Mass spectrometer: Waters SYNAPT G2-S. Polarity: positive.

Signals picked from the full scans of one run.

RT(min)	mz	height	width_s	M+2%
1.73	104.963	1.0e2	14	-
1.73	174.934	1.0e2	26	-
1.73	177.956	9.5e1	18	-
1.73	144.959	9.4e1	9	-
1.74	192.961	2.6e2	25	-
1.74	276.908	2.1e2	19	-
1.74	172.985	1.8e2	23	-
1.74	182.962	1.7e2	9	-
1.74	270.916	1.7e2	6	-
1.74	191.917	1.7e2	41	-
1.74	198.913	1.7e2	10	-
1.74	232.906	1.3e2	19	-
1.74	430.243	1.1e2	10	-
1.74	186.899	1.0e2	8	-
1.74	188.947	1.0e2	16	-
1.74	180.888	8.1e1	11	-
1.76	246.862	3.1e2	6	-
1.76	161.133	1.4e2	20	-
1.76	141.935	1.4e2	99	-
1.76	172.942	1.3e2	21	-
1.76	318.872	1.1e2	24	-
1.76	114.091	1.1e2	31	-
1.76	171.100	1.1e2	18	-
1.76	216.929	1.0e2	18	-
1.76	212.951	8.4e1	15	-
1.78	248.899	1.8e2	16	-
1.78	190.991	1.4e2	13	-
1.78	220.935	1.3e2	33	-
1.78	192.911	1.3e2	23	-
1.78	224.929	1.2e2	7	-
1.78	216.920	9.6e1	14	-
1.81	172.151	1.6e2	23	-
1.81	299.298	1.1e2	9	-
1.82	190.986	1.4e2	21	-
1.82	210.949	1.2e2	33	-
1.84	228.891	1.6e2	42	-
1.84	172.862	1.5e2	38	-
1.84	190.871	1.4e2	12	-
1.84	236.947	1.2e2	19	-
1.84	262.863	1.0e2	10	-
1.84	213.161	8.5e1	9	-
1.86	300.874	1.3e2	16	-
1.86	159.946	1.3e2	29	-
1.86	182.981	1.3e2	20	-
1.86	136.953	1.2e2	59	-
1.86	175.971	1.1e2	51	-
1.86	256.899	1.1e2	10	-
1.86	248.895	1.0e2	19	-
1.86	264.894	1.0e2	11	-
1.86	248.940	1.0e2	12	-
1.87	190.997	2.7e2	14	-
1.87	264.871	1.6e2	16	-
1.87	250.962	1.5e2	38	-
1.87	274.878	1.4e2	15	-
1.87	169.923	1.2e2	30	-
1.87	204.947	1.1e2	7	-
1.87	240.886	1.0e2	26	-
1.87	232.890	1.0e2	9	-
1.89	297.083	2.3e2	14	-
1.89	111.969	1.5e2	29	-
1.89	116.965	1.0e2	23	-
1.89	175.131	8.9e1	11	-
1.91	268.925	1.2e2	19	-
1.91	179.910	1.2e2	50	-
1.91	160.975	1.1e2	6	-
1.91	174.937	9.8e1	12	-
1.92	365.104	1.3e2	92	-
1.92	194.909	1.2e2	16	-
1.92	248.953	1.0e2	16	-
1.92	209.927	9.3e1	8	-
1.92	171.014	8.5e1	62	-
1.95	162.937	2.5e2	12	-
1.95	189.988	1.7e2	53	-
1.95	177.955	1.3e2	21	-
1.95	154.931	1.2e2	46	-
1.95	245.863	1.2e2	17	-
1.95	138.971	1.0e2	19	-
1.95	208.912	9.6e1	15	-
1.95	166.930	9.6e1	39	-
1.95	189.945	8.9e1	16	-
1.95	258.861	8.8e1	14	-
1.95	216.925	8.2e1	19	-
1.95	145.990	8.0e1	17	-
1.97	198.910	1.8e2	14	-
1.97	166.946	1.4e2	32	-
1.97	164.969	1.4e2	53	-
1.97	258.890	9.4e1	14	-
1.97	153.003	9.3e1	43	-
1.97	176.915	8.5e1	19	-
1.97	318.864	8.5e1	11	-
1.99	235.170	1.3e2	14	-
1.99	203.121	1.2e2	13	-
1.99	283.051	1.1e2	8	-
1.99	371.102	1.0e2	8	-
1.99	265.251	9.8e1	20	-
2.00	220.938	1.3e2	11	-
2.00	251.121	1.0e2	24	-
2.00	256.900	1.0e2	10	-
2.00	131.086	9.6e1	7	-
2.00	176.988	9.3e1	20	-
2.00	118.978	8.7e1	9	-
2.00	188.950	8.3e1	22	-
2.02	172.953	2.0e2	85	-
2.02	134.919	1.7e2	10	-
2.02	228.894	1.6e2	11	-
2.02	264.911	1.4e2	33	-
2.02	171.977	1.3e2	47	-
2.02	224.927	1.2e2	12	-
2.04	141.935	1.4e2	99	-
2.04	278.836	1.3e2	19	-
2.04	160.917	1.2e2	62	-
2.04	269.918	1.2e2	69	-
2.04	184.940	1.1e2	53	-
2.04	237.946	1.1e2	29	-
2.04	164.930	1.0e2	12	-
2.04	169.924	9.3e1	6	-
2.04	459.813	8.6e1	13	-
2.04	216.925	8.2e1	19	-
2.04	208.883	8.0e1	13	-
2.05	317.048	3.5e2	99	-
2.05	140.962	3.4e2	18	-
2.05	193.131	1.6e2	10	-
2.05	414.268	1.3e2	53	-
2.05	208.912	9.6e1	15	-
2.05	115.964	8.3e1	12	-
2.07	172.094	1.9e2	27	-
2.07	176.981	1.5e2	40	-
2.07	190.964	1.4e2	42	-
2.07	186.923	1.3e2	16	-
2.07	256.889	9.3e1	9	-
2.10	210.935	3.0e2	45	-
2.10	111.011	2.7e2	8	-
2.10	174.951	1.3e2	31	-
2.10	130.966	1.0e2	21	-
2.10	252.875	8.8e1	14	-
2.10	223.115	8.6e1	9	-
2.12	189.000	3.5e2	12	-
2.12	200.980	2.0e2	11	-
2.12	188.926	1.9e2	9	-
2.12	188.937	1.4e2	9	-
2.12	130.008	1.2e2	59	-
2.12	276.899	1.1e2	9	-
2.12	274.883	1.1e2	8	-
2.12	111.023	1.1e2	14	-
2.12	244.867	1.0e2	8	-
2.12	112.053	9.1e1	8	-
2.12	142.962	8.9e1	11	-
2.13	193.940	1.6e2	9	-
2.13	264.871	1.4e2	32	-
2.13	268.922	1.2e2	15	-
2.13	120.024	1.2e2	29	-
2.13	284.894	1.2e2	23	-
2.13	226.927	1.1e2	8	-
2.13	238.943	9.8e1	58	-
2.13	236.880	9.5e1	10	-
2.13	318.867	8.0e1	9	-
2.15	257.147	4.0e2	5	-
2.15	234.951	2.5e2	35	-
2.15	272.932	1.7e2	15	-
2.15	204.946	1.4e2	21	-
2.15	209.981	1.3e2	52	-
2.15	254.865	1.2e2	13	-
2.15	203.052	1.1e2	24	-
2.15	190.872	1.1e2	12	-
2.15	212.949	8.9e1	17	-
2.15	203.142	8.2e1	6	-
2.15	180.910	8.2e1	15	-
2.17	190.995	2.4e2	10	-
2.17	177.912	1.4e2	14	-
2.17	250.963	1.4e2	17	-
2.17	232.907	1.0e2	9	-
2.17	282.221	9.5e1	11	-
2.17	266.887	9.4e1	14	-
2.18	271.262	3.5e2	11	-
2.18	285.278	3.0e2	6	-
2.18	223.063	1.6e2	14	-
2.18	293.108	1.5e2	37	-
2.18	117.070	1.3e2	19	-
2.18	139.051	1.1e2	9	-
2.18	257.877	8.5e1	9	-
2.20	178.949	1.4e2	57	-
2.20	218.110	1.2e2	8	-
2.20	152.930	1.2e2	12	-
2.20	201.866	1.1e2	36	-
2.20	336.875	9.3e1	9	-
2.22	276.907	1.5e2	23	-
2.22	176.945	9.2e1	9	-
2.22	266.137	8.8e1	14	-
2.22	195.939	8.6e1	13	-
2.22	192.922	8.1e1	13	-
2.22	186.892	8.1e1	19	-
2.25	190.944	2.0e2	27	-
2.25	104.963	1.8e2	13	-
2.25	284.891	1.3e2	11	-
2.25	229.893	1.0e2	10	-
2.25	268.919	9.2e1	9	-
2.26	296.845	1.4e2	16	-
2.26	264.898	1.3e2	23	-
2.26	150.968	1.2e2	18	-
2.26	131.930	1.2e2	20	-
